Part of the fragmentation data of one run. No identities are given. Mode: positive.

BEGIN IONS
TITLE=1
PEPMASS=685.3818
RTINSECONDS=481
337.104 999
338.110 264
337.048 164
337.012 88
569.380 51
336.920 50
372.272 46
439.394 45
213.126 42
391.171 42
END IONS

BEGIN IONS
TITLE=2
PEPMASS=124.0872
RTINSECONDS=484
124.087 999
84.056 63
END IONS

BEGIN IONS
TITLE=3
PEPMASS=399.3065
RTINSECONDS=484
399.306 999
378.747 252
173.089 159
217.086 149
397.320 116
379.300 106
255.099 43
END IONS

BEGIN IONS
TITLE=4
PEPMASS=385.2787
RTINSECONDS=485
385.282 999
245.107 187
383.266 145
277.241 100
245.143 99
260.927 87
369.447 85
137.133 83
246.124 83
327.076 75
END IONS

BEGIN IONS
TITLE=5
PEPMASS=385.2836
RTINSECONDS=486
385.279 999
245.126 176
209.105 77
383.259 65
117.962 52
149.062 49
193.152 43
367.332 42
247.138 41
383.337 41
END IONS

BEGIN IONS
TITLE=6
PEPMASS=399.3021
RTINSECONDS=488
399.304 999
87.101 217
366.308 165
181.047 157
365.236 152
165.146 144
145.096 141
204.136 138
345.274 130
185.125 122
END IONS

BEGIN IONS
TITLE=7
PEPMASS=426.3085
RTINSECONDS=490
385.283 999
386.282 219
245.133 119
END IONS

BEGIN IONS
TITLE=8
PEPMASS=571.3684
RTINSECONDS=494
571.368 999
431.219 193
337.115 124
365.135 94
367.252 92
432.208 75
367.215 70
431.107 50
246.098 48
261.072 46
END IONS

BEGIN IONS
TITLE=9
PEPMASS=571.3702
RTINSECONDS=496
571.370 999
431.217 153
367.245 98
431.148 39
365.129 37
305.088 34
433.216 30
295.179 29
432.217 29
337.073 27
END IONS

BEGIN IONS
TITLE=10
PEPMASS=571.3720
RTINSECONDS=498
571.372 999
431.217 155
365.139 65
305.058 31
432.200 31
287.059 28
261.111 27
293.221 27
337.057 25
367.224 23
END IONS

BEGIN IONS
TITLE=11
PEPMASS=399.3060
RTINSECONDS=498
399.303 999
213.145 124
337.068 108
245.118 76
259.134 74
258.931 64
338.118 50
END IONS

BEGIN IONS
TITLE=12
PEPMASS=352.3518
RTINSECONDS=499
352.357 999
295.182 182
97.104 161
336.242 155
170.111 145
329.286 115
350.191 110
117.074 102
189.000 94
217.079 94
END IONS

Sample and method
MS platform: maXis
Run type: blank
Method: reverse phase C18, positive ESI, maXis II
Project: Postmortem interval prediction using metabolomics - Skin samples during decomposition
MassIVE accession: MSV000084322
